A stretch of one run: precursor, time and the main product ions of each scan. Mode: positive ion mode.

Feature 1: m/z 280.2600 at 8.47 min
109.139;2, 123.135;2, 128.173;2, 137.139;2, 142.166;3,
149.050;2, 156.197;3, 163.185;2, 165.165;4, 179.192;3,
184.127;4, 193.154;2, 210.224;2, 220.173;2, 244.238;4,
245.223;39, 262.284;16, 263.218;100

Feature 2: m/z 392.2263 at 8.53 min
97.046;14, 99.060;19, 112.999;22, 123.140;11, 148.965;19,
157.109;18, 169.093;12, 171.158;10, 262.282;10, 279.189;15,
280.236;18, 307.298;13, 329.147;10, 332.148;16, 333.297;10,
336.346;25, 354.425;10, 356.365;17, 357.202;25, 373.445;28,
374.268;100, 375.160;93

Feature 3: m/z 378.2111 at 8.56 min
97.054;60, 99.125;57, 101.044;32, 111.149;24, 113.069;48,
123.129;31, 131.174;11, 137.141;14, 139.104;12, 141.044;37,
142.099;17, 155.109;15, 157.098;78, 158.998;15, 171.162;13,
195.168;13, 248.215;36, 318.255;33, 319.241;45, 343.292;18,
360.281;95, 361.265;100

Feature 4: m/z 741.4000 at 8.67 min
309.260;5, 381.162;2, 497.236;2, 521.377;3, 522.364;5,
611.343;6, 653.369;3, 681.347;4, 683.371;100, 723.381;17,
724.533;13

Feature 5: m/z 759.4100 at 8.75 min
123.041;9, 137.057;4, 149.045;5, 164.920;8, 181.085;6,
184.073;100, 185.076;8, 195.099;5, 237.111;5, 281.051;7,
283.263;19, 284.267;8, 299.060;6, 300.067;3, 325.159;4,
342.019;5, 401.208;36, 415.034;6, 416.030;4, 639.446;4,
661.434;5, 701.357;14

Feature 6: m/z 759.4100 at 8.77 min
184.151;4, 281.090;6, 283.265;9, 429.296;4, 499.301;4,
503.245;5, 504.215;7, 571.342;6, 613.740;3, 629.344;14,
639.458;3, 657.441;4, 661.668;6, 671.484;6, 683.566;3,
699.613;12, 701.425;100, 715.494;4, 724.622;6, 727.632;4,
741.522;25, 742.544;16

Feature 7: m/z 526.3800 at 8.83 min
104.107;5, 184.073;100, 185.077;36, 186.077;26, 199.133;3,
283.263;2, 508.367;5, 526.379;12

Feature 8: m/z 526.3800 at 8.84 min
184.106;63, 185.075;29, 186.082;19, 506.413;4, 507.488;12,
508.432;100, 509.427;19

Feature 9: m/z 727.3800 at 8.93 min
325.240;22, 367.235;23, 409.219;18, 425.158;24, 437.328;18,
467.386;18, 483.386;20, 497.422;24, 513.396;19, 523.439;19,
539.312;32, 553.307;20, 581.351;23, 597.330;86, 639.314;49,
651.432;24, 653.335;23, 667.457;66, 669.491;46, 709.425;100,
710.580;34, 718.611;32

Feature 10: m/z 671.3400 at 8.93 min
181.026;27, 182.029;8, 183.030;5, 197.058;7, 245.092;7,
246.097;5, 283.109;10, 284.112;9, 313.119;21, 314.123;19,
315.124;9, 363.171;12, 369.182;45, 370.185;66, 371.188;54,
419.235;5, 557.205;6, 558.208;28, 559.211;48, 575.348;7,
614.271;31, 615.274;100

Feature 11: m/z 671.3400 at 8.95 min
197.055;4, 369.178;4, 370.196;4, 371.213;2, 419.257;2,
475.301;5, 558.292;4, 559.274;4, 575.370;28, 593.368;59,
613.544;12, 614.359;70, 615.317;100, 621.327;14, 639.342;31,
653.388;19, 654.500;6

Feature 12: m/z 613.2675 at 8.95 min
181.026;7, 189.031;5, 227.047;5, 245.093;8, 257.057;2,
283.109;13, 297.125;3, 313.119;100, 327.135;3, 369.182;28,
501.143;9, 557.206;85, 613.268;38

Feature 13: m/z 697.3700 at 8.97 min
123.042;38, 133.086;28, 137.057;21, 181.083;20, 184.073;39,
193.084;12, 195.099;21, 209.077;16, 221.113;13, 223.093;18,
237.109;29, 253.101;12, 267.119;19, 295.150;14, 309.132;13,
309.278;91, 310.281;100, 311.293;21, 323.145;13, 583.264;17,
599.249;23, 655.314;30

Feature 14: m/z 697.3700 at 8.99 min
309.324;28, 323.201;8, 337.202;8, 367.073;8, 451.345;8,
453.190;14, 509.367;11, 511.339;10, 523.410;8, 551.271;11,
567.352;37, 583.357;9, 593.404;9, 609.523;12, 621.466;10,
623.574;10, 637.392;27, 639.393;29, 655.490;40, 665.484;9,
679.451;91, 680.540;100

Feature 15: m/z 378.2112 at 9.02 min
95.122;21, 97.130;60, 113.037;41, 115.116;59, 123.156;43,
125.126;13, 131.028;17, 137.125;17, 141.115;39, 142.149;14,
157.070;41, 159.096;12, 231.181;23, 248.229;46, 290.170;14,
318.219;34, 320.234;12, 342.345;12, 343.257;29, 359.270;16,
360.245;96, 361.280;100

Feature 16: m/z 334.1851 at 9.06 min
97.052;32, 99.073;14, 101.075;30, 109.142;21, 111.128;9,
113.138;23, 115.067;27, 123.083;18, 127.121;6, 131.086;11,
141.112;8, 149.146;21, 157.157;15, 167.094;20, 169.171;24,
170.964;39, 187.153;7, 215.147;17, 267.224;7, 299.268;16,
316.247;60, 317.148;100

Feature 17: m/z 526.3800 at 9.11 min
104.107;41, 105.110;11, 184.073;100, 185.077;36, 186.077;22,
507.362;8, 508.365;17, 526.375;62

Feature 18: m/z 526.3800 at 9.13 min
184.228;36, 185.126;11, 186.160;2, 507.468;100, 508.223;44

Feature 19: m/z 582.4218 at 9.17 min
283.309;3, 523.481;3, 524.409;100, 525.218;2, 526.235;3,
564.491;4, 565.466;18

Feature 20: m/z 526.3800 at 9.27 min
184.066;19, 185.043;9, 186.051;4, 506.458;5, 507.411;26,
508.397;100, 509.489;3, 526.376;6

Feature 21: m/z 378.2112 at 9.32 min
85.068;9, 109.077;20, 113.061;44, 115.064;50, 123.096;23,
131.171;10, 137.181;11, 141.141;33, 157.124;40, 171.204;11,
231.157;12, 248.107;45, 260.128;8, 287.132;8, 318.284;23,
319.380;9, 320.265;9, 334.297;17, 342.312;13, 343.275;18,
360.282;100, 361.190;86

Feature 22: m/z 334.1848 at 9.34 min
97.090;36, 99.067;16, 101.107;26, 109.126;16, 113.080;16,
115.144;29, 123.125;11, 125.137;8, 149.133;14, 157.138;15,
167.111;18, 169.091;19, 171.154;19, 215.216;14, 257.165;10,
267.174;13, 274.258;10, 298.347;8, 299.290;17, 306.262;10,
316.133;64, 317.244;100

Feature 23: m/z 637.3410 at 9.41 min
165.031;13, 229.099;2, 239.083;2, 241.062;7, 297.124;14,
353.187;100, 356.219;2, 393.085;3, 525.155;5, 525.221;21,
581.199;7, 581.282;83, 637.340;95

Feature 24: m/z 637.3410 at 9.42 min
353.229;13, 525.225;4, 577.390;3, 581.300;100, 619.531;5

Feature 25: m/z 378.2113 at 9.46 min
95.081;14, 97.106;26, 99.048;57, 111.143;32, 113.088;33,
115.011;41, 121.113;10, 123.051;28, 125.076;15, 137.156;14,
139.102;10, 141.007;25, 142.153;15, 157.177;39, 230.962;16,
248.171;32, 318.384;17, 332.286;9, 343.117;20, 359.297;16,
360.407;100, 361.212;83

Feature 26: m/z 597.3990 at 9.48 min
219.162;100, 237.140;6, 293.221;6, 295.129;8, 309.281;7,
353.261;10, 409.229;9, 423.291;6, 439.330;6, 465.363;6,
467.201;24, 497.199;6, 509.385;11, 523.337;10, 537.461;13,
539.331;12, 553.523;6, 561.339;7, 565.450;17, 578.613;8,
579.509;70, 580.420;30

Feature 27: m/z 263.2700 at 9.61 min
123.164;3, 132.134;100, 135.110;3, 146.182;3, 149.165;3,
163.080;2, 167.198;3, 189.136;2, 203.158;2, 205.130;3,
217.199;4, 221.111;2, 227.108;2, 245.197;58

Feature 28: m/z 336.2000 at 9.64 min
95.132;6, 113.085;12, 115.153;14, 123.106;14, 131.000;7,
135.051;5, 164.096;5, 179.217;5, 218.233;7, 222.193;9,
248.149;11, 273.288;6, 274.309;5, 276.191;8, 278.144;6,
300.201;10, 301.332;6, 308.301;7, 309.243;5, 318.220;100,
319.219;44, 326.895;4

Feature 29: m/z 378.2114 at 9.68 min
97.110;18, 99.042;23, 101.047;12, 109.133;5, 111.131;11,
113.130;15, 115.146;19, 123.167;15, 137.135;8, 139.022;5,
141.089;14, 142.170;6, 157.117;17, 159.104;5, 248.155;9,
290.272;7, 318.139;11, 343.215;11, 359.227;5, 360.207;43,
361.129;33, 378.216;100

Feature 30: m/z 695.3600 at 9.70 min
365.283;25, 381.226;20, 435.412;23, 437.363;20, 451.257;31,
453.324;24, 463.270;20, 505.351;27, 565.485;66, 575.502;22,
591.491;32, 597.400;34, 607.427;38, 619.411;28, 621.464;30,
635.396;76, 637.418;57, 651.190;31, 659.383;46, 676.320;25,
677.527;100, 678.568;33

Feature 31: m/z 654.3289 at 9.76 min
99.026;3, 329.096;9, 330.099;8, 386.162;2, 409.062;9,
410.066;8, 486.096;3, 541.156;15, 542.159;47, 597.218;15,
598.222;100

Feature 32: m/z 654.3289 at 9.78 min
541.190;2, 542.216;7, 597.356;14, 598.292;100, 637.376;42

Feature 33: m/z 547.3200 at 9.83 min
309.282;6, 357.256;6, 359.267;6, 361.333;5, 415.363;6,
417.199;21, 431.344;5, 433.190;10, 459.290;16, 473.248;6,
485.321;5, 487.281;30, 488.317;6, 489.365;20, 501.440;9,
503.372;6, 511.308;15, 512.283;12, 528.449;22, 529.438;100,
530.326;50, 538.870;7

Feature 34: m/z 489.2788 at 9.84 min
279.267;4, 317.139;8, 321.370;4, 329.156;5, 333.240;6,
357.217;11, 359.243;14, 377.239;7, 389.279;6, 401.127;9,
413.241;6, 429.250;16, 431.157;14, 433.298;5, 443.326;8,
445.190;16, 453.339;14, 454.303;5, 471.380;100, 472.250;36,
480.758;36, 483.855;8

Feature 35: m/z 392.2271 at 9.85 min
97.027;18, 99.021;21, 111.098;10, 113.123;25, 115.152;9,
123.121;11, 141.151;9, 148.981;27, 150.060;10, 157.092;23,
167.202;9, 262.153;15, 279.245;19, 280.267;20, 315.241;9,
329.247;17, 332.166;17, 356.279;13, 357.250;30, 373.374;17,
374.299;95, 375.163;100

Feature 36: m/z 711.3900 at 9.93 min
123.042;5, 137.058;2, 181.083;4, 195.099;2, 237.108;4,
323.146;3, 369.182;100, 447.168;24, 597.269;2, 613.412;4,
621.309;5, 653.335;10

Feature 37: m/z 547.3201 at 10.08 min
227.152;5, 245.147;5, 341.318;5, 357.223;5, 373.261;4,
405.291;6, 417.352;19, 443.325;6, 447.196;7, 459.349;11,
473.365;5, 485.444;8, 487.208;29, 489.400;17, 501.382;11,
503.426;9, 511.444;13, 512.380;7, 527.929;6, 528.633;33,
529.468;100, 530.351;48

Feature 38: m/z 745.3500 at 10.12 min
123.042;9, 133.085;9, 137.057;7, 145.886;3, 151.074;3,
181.083;7, 184.073;100, 185.077;8, 195.099;7, 209.077;4,
211.092;3, 237.109;6, 255.121;3, 312.816;3, 416.786;3,
470.429;3, 546.103;3, 560.850;3, 564.412;3, 631.231;12,
672.370;2, 687.295;23

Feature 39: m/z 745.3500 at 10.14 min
184.152;22, 309.081;6, 357.300;6, 385.087;6, 427.248;9,
441.312;6, 501.188;6, 543.416;6, 557.253;8, 587.479;6,
615.367;29, 657.380;10, 671.477;7, 684.684;7, 685.545;21,
687.295;94, 699.579;6, 701.330;7, 709.362;7, 710.571;7,
727.503;100, 728.592;36

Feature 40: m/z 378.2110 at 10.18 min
97.131;48, 99.109;45, 101.133;29, 109.100;14, 111.138;41,
113.079;49, 115.078;42, 123.167;33, 139.098;11, 141.169;44,
142.155;11, 157.053;41, 171.062;12, 195.864;14, 231.254;12,
248.197;37, 318.048;27, 327.041;13, 343.228;28, 359.652;18,
360.378;100, 361.200;85

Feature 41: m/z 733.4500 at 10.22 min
417.219;15, 489.145;18, 543.333;17, 545.361;13, 547.328;17,
559.378;18, 601.336;12, 603.324;77, 604.318;17, 631.512;13,
635.469;52, 645.323;17, 659.473;20, 660.439;15, 673.342;60,
675.441;36, 687.644;20, 689.491;13, 697.358;20, 698.397;19,
715.415;83, 716.475;100

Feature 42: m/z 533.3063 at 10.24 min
279.341;5, 343.297;5, 363.330;5, 389.451;7, 403.298;13,
417.334;6, 421.276;5, 433.299;5, 445.311;13, 457.313;7,
459.291;5, 473.410;23, 474.431;7, 475.340;15, 487.487;9,
489.416;5, 497.388;27, 498.408;8, 501.511;5, 515.474;100,
516.280;34, 524.905;42

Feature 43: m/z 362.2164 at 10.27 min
95.120;3, 97.126;18, 99.032;20, 101.042;12, 113.089;18,
115.041;12, 123.092;13, 131.132;3, 139.169;4, 141.066;4,
157.132;15, 181.162;5, 232.223;4, 243.121;6, 302.208;11,
303.185;4, 327.204;9, 334.340;4, 344.254;36, 345.108;100,
345.794;4, 362.212;88

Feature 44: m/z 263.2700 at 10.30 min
95.085;3, 104.992;13, 109.101;3, 121.101;3, 123.080;4,
123.116;3, 132.138;100, 135.117;2, 137.096;4, 147.117;2,
149.132;2, 161.132;2, 175.111;2, 203.106;3, 205.084;2,
217.121;3, 217.158;4, 221.117;2, 245.116;6, 245.153;9,
245.189;3, 245.226;9

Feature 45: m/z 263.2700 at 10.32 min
132.107;100, 203.092;3, 205.181;3, 217.150;4, 221.213;2,
227.163;2, 245.223;31

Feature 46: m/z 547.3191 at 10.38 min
267.293;5, 329.212;5, 357.169;4, 361.231;5, 415.307;6,
417.226;18, 447.254;7, 459.348;8, 471.317;8, 473.359;9,
487.201;16, 488.099;7, 489.293;16, 501.492;6, 503.199;9,
511.284;13, 512.357;8, 515.333;5, 528.503;30, 529.445;100,
530.320;42, 538.757;8

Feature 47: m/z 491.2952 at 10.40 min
111.118;5, 113.074;8, 115.129;6, 123.049;9, 125.080;5,
139.076;6, 141.142;7, 157.108;14, 248.091;8, 338.285;6,
362.253;18, 404.317;6, 415.225;5, 432.342;19, 433.392;6,
434.218;6, 447.391;6, 457.374;9, 473.330;24, 474.350;100,
475.199;46, 483.530;11

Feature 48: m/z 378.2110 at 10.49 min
97.068;48, 101.130;28, 111.104;36, 113.116;42, 115.141;66,
120.979;9, 123.110;40, 125.127;11, 131.068;13, 141.151;32,
142.109;16, 157.087;56, 248.193;60, 315.222;9, 317.709;12,
318.362;34, 334.132;11, 335.404;10, 343.243;19, 359.394;21,
360.303;95, 361.219;100

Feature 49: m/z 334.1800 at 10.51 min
99.130;19, 101.065;42, 109.129;17, 111.089;17, 113.116;32,
123.123;23, 149.072;17, 153.178;8, 157.143;27, 167.076;18,
171.133;26, 177.192;6, 187.177;9, 231.246;6, 257.201;8,
274.247;11, 276.268;7, 292.340;7, 298.194;6, 299.261;17,
316.328;64, 317.224;100

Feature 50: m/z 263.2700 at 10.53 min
132.092;100, 146.124;2, 149.171;2, 203.119;2, 205.183;3,
217.216;3, 227.194;2, 245.189;33

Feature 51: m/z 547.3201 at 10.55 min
255.146;5, 303.233;7, 305.261;5, 333.192;6, 359.324;6,
415.201;6, 417.328;20, 433.382;5, 447.394;5, 459.363;13,
471.294;6, 473.227;8, 485.157;5, 487.375;22, 489.191;11,
503.183;6, 511.411;13, 512.368;13, 515.318;5, 528.500;27,
529.466;100, 530.391;53

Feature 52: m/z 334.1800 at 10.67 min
101.033;3, 109.093;4, 123.136;4, 137.134;4, 149.164;4,
184.169;5, 198.172;4, 210.218;6, 212.238;7, 222.199;3,
224.222;7, 236.251;3, 238.225;9, 240.257;5, 250.242;5,
252.296;6, 264.240;8, 278.288;11, 299.252;24, 316.268;9,
317.269;100, 317.897;3

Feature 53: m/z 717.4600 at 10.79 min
191.154;7, 410.155;2, 532.125;6, 588.348;2, 644.297;26,
699.480;12, 700.419;100

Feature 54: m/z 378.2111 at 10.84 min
85.105;11, 95.086;14, 97.135;25, 99.117;57, 101.115;20,
111.126;23, 113.121;26, 115.091;41, 123.056;22, 131.157;11,
141.175;18, 151.090;9, 157.154;38, 179.126;11, 248.175;40,
251.247;9, 318.091;15, 320.188;11, 343.150;11, 359.307;10,
360.241;100, 361.223;80

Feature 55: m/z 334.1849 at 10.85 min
97.079;6, 101.059;3, 109.139;6, 113.138;3, 165.060;4,
167.149;4, 170.177;3, 171.159;6, 198.200;5, 210.195;5,
215.116;4, 226.224;5, 238.212;8, 240.281;4, 250.197;5,
252.298;6, 264.227;10, 278.259;10, 292.243;3, 299.266;17,
316.146;11, 317.246;100

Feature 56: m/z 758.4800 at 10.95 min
133.086;5, 149.045;4, 181.082;3, 184.073;100, 195.099;2,
208.904;2, 221.084;4, 225.044;3, 228.276;2, 281.050;13,
283.263;4, 299.060;12, 309.280;3, 341.016;9, 355.069;9,
359.029;6, 415.036;7, 429.084;6, 575.415;3, 758.477;7

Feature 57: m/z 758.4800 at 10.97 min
184.024;51, 281.052;91, 282.135;16, 299.075;25, 355.189;23,
415.101;17, 429.148;48, 430.305;18, 503.196;81, 504.194;20,
505.138;23, 600.487;18, 628.391;33, 670.579;19, 698.483;24,
699.334;28, 700.417;21, 705.607;17, 714.399;19, 723.592;62,
740.494;69, 741.604;100

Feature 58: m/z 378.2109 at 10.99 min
95.066;26, 97.065;55, 99.026;66, 101.126;26, 109.148;12,
111.112;31, 113.123;26, 115.044;35, 122.993;30, 125.143;14,
137.146;13, 141.078;26, 155.027;18, 157.042;64, 159.080;12,
195.240;10, 248.229;26, 318.140;26, 336.232;12, 343.120;27,
360.248;86, 361.207;100

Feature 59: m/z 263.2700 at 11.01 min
104.992;13, 109.101;3, 123.080;3, 132.138;100, 135.116;2,
137.096;3, 175.111;2, 203.106;3, 217.122;3, 217.158;3,
227.143;2, 245.116;4, 245.153;9, 245.189;2, 245.226;6

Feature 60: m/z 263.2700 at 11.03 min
123.119;2, 132.154;100, 146.185;2, 203.174;3, 205.140;3,
217.261;3, 221.136;2, 227.145;2, 245.199;27

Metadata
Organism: Homo sapiens
Mass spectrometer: LTQ Velos ETD
Method: LC-MS/MS lipidomics, positive mode
Material: blood plasma
Title: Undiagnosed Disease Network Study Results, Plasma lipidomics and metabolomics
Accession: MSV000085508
